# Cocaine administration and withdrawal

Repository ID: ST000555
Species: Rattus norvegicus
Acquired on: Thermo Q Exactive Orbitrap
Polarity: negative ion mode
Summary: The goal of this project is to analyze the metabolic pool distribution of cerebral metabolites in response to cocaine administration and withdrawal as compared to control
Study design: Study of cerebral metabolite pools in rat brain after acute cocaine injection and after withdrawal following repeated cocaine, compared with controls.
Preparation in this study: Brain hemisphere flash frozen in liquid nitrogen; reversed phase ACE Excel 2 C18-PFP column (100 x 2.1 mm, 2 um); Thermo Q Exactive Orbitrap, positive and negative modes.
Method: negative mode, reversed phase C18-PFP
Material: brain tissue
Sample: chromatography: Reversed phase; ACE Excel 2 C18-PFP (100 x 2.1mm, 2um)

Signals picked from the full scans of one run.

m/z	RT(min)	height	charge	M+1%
141.0	6.11	6.2e3	-	-
801.8	6.11	5.9e3	-	-
756.7	6.11	5.8e3	-	-
912.3	6.11	2.6e4	-	-
184.1	6.11	2.4e4	-	-
939.0	6.11	1.1e4	-	-
679.5	6.11	1.1e4	-	-
906.1	6.11	1.1e4	-	-
950.1	6.11	1.0e4	-	-
741.5	6.11	1.0e4	-	-
616.7	6.11	7.1e3	-	-
362.5	6.11	6.8e3	-	-
867.4	6.11	6.4e3	-	-
461.5	6.11	6.3e3	-	-
683.5	6.11	6.2e3	-	-
931.3	6.12	1.7e4	-	-
969.2	6.12	1.5e4	-	-
936.8	6.12	1.3e4	-	-
973.9	6.12	1.2e4	-	-
988.8	6.12	9.4e3	-	-
348.4	6.12	8.2e3	-	-
793.5	6.12	7.4e3	-	-
315.3	6.12	6.7e3	-	-
595.3	6.12	6.3e3	-	-
824.3	6.12	6.1e3	-	-
882.3	6.13	1.6e4	1	74
940.2	6.13	1.4e4	1	81
918.1	6.13	1.4e4	-	-
415.0	6.13	1.3e4	-	-
933.8	6.13	1.1e4	-	-
666.7	6.13	9.7e3	-	-
880.4	6.13	8.2e3	-	-
720.6	6.13	6.9e3	-	-
842.2	6.13	6.6e3	-	-
620.7	6.14	3.5e4	-	-
910.3	6.14	2.8e4	1	70
731.4	6.14	1.6e4	-	-
972.2	6.14	1.4e4	-	-
790.6	6.14	1.3e4	1	79
908.2	6.14	1.2e4	-	-
967.3	6.14	1.1e4	-	-
688.6	6.14	1.1e4	-	-
843.5	6.14	1.0e4	-	-
971.1	6.14	9.5e3	-	-
639.2	6.14	8.9e3	-	-
574.6	6.14	7.2e3	-	-
710.3	6.14	7.0e3	-	-
775.4	6.14	6.4e3	-	-
962.5	6.14	6.0e3	-	-
310.4	6.14	5.7e3	-	-
850.3	6.14	2.4e4	-	-
423.0	6.14	2.3e4	1	26
393.1	6.14	2.1e4	1	42
665.3	6.14	2.1e4	-	-
761.6	6.14	1.9e4	-	-
674.7	6.14	1.6e4	-	-
714.7	6.14	1.1e4	-	-
998.6	6.14	1.1e4	-	-
702.5	6.14	1.1e4	-	-
687.6	6.14	1.0e4	-	-
806.6	6.14	9.0e3	-	-
987.6	6.14	7.6e3	-	-
949.1	6.14	7.4e3	-	-
705.7	6.14	6.9e3	-	-
682.5	6.14	6.3e3	-	-
915.7	6.15	2.3e4	-	-
952.9	6.15	2.1e4	1	71
758.9	6.15	2.0e4	-	-
959.3	6.15	1.8e4	-	-
943.5	6.15	1.6e4	-	-
663.7	6.15	1.2e4	-	-
827.5	6.15	1.1e4	1	80
845.7	6.15	1.1e4	-	-
159.0	6.15	9.6e3	-	-
994.5	6.15	7.2e3	-	-
205.2	6.15	6.9e3	-	-
613.5	6.15	6.4e3	-	-
644.8	6.15	5.8e3	-	-
305.4	6.16	3.5e4	1	28
846.7	6.16	3.2e4	-	-
830.6	6.16	2.5e4	-	-
730.2	6.16	2.0e4	-	-
943.2	6.16	2.0e4	-	-
927.4	6.16	1.7e4	-	-
379.0	6.16	1.6e4	1	24
855.6	6.16	1.5e4	-	-
854.9	6.16	1.3e4	-	-
818.6	6.16	1.2e4	-	-
405.3	6.16	1.1e4	-	-
650.7	6.16	1.0e4	1	38
743.9	6.16	9.7e3	-	-
698.5	6.16	9.6e3	-	-
935.4	6.16	9.5e3	-	-
951.3	6.16	7.1e3	-	-
903.3	6.16	3.9e4	-	-
947.1	6.16	1.4e4	-	-
869.3	6.16	1.4e4	-	-
905.3	6.16	1.2e4	-	-
758.5	6.16	1.2e4	-	-
804.7	6.16	1.0e4	1	64
